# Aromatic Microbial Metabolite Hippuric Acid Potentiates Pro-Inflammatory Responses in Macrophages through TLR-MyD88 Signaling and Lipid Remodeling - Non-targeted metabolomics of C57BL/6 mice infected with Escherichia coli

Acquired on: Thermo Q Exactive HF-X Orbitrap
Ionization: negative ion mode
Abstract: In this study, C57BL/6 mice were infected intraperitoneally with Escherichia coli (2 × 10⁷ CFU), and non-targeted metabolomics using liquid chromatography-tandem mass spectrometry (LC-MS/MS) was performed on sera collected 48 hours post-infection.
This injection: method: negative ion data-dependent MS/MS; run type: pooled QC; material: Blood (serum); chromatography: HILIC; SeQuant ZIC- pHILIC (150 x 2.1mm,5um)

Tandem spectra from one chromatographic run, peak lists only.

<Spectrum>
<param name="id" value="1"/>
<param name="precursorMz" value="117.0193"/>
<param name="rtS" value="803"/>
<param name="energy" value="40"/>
<mz_values>70.9452 99.9258</mz_values>
<intensity_values>2 100</intensity_values>
</Spectrum>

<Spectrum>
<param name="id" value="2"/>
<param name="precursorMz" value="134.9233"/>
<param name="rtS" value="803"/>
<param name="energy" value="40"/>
<mz_values>50.0719</mz_values>
<intensity_values>100</intensity_values>
</Spectrum>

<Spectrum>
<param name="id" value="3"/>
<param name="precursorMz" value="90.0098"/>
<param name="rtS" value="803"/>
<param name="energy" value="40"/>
<mz_values>56.5468 61.4996 64.3828 77.4796 90.0098</mz_values>
<intensity_values>4 4 4 4 100</intensity_values>
</Spectrum>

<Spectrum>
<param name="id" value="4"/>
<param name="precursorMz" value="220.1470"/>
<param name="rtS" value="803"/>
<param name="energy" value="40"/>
<mz_values>55.0392 94.0436 120.9347 148.0530 177.1295 205.1237 220.1469</mz_values>
<intensity_values>1 1 1 5 1 27 100</intensity_values>
</Spectrum>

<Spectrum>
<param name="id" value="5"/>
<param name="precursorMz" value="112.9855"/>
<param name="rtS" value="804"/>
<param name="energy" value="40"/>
<mz_values>62.2902 68.9957 73.2404 111.3693</mz_values>
<intensity_values>14 100 18 21</intensity_values>
</Spectrum>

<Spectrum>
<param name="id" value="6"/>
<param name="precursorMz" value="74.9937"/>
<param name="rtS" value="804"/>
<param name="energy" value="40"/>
<mz_values>59.9671 69.0366 74.9902 74.9944</mz_values>
<intensity_values>50 4 26 100</intensity_values>
</Spectrum>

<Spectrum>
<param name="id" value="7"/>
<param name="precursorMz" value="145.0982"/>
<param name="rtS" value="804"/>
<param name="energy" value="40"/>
<mz_values>61.9264 78.6866 87.9776 110.7488 145.0984</mz_values>
<intensity_values>26 27 30 29 100</intensity_values>
</Spectrum>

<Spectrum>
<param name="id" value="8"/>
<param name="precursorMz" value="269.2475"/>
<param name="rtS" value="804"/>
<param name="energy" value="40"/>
<mz_values>121.3567 135.8405 144.7648 269.2495</mz_values>
<intensity_values>11 12 11 100</intensity_values>
</Spectrum>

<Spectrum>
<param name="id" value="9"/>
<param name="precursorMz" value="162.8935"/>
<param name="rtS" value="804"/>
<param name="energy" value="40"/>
<mz_values>78.9590 89.0431 100.0568 116.9207 135.0445 145.0496 145.8904 162.8934</mz_values>
<intensity_values>4 3 4 12 4 3 5 100</intensity_values>
</Spectrum>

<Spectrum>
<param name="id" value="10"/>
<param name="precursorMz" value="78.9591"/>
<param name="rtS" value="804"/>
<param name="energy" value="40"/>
<mz_values>78.9187 78.9590</mz_values>
<intensity_values>1 100</intensity_values>
</Spectrum>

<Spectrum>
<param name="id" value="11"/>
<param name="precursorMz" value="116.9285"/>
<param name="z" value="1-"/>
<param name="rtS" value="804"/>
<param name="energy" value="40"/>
<mz_values>50.8786 84.2244 91.3013 91.7779 100.9258 103.7103</mz_values>
<intensity_values>5 5 6 5 100 5</intensity_values>
</Spectrum>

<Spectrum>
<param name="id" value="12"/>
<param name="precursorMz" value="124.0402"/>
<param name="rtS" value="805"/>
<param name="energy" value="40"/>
<mz_values>78.9591 92.9984 107.0173 124.0406</mz_values>
<intensity_values>78 39 38 100</intensity_values>
</Spectrum>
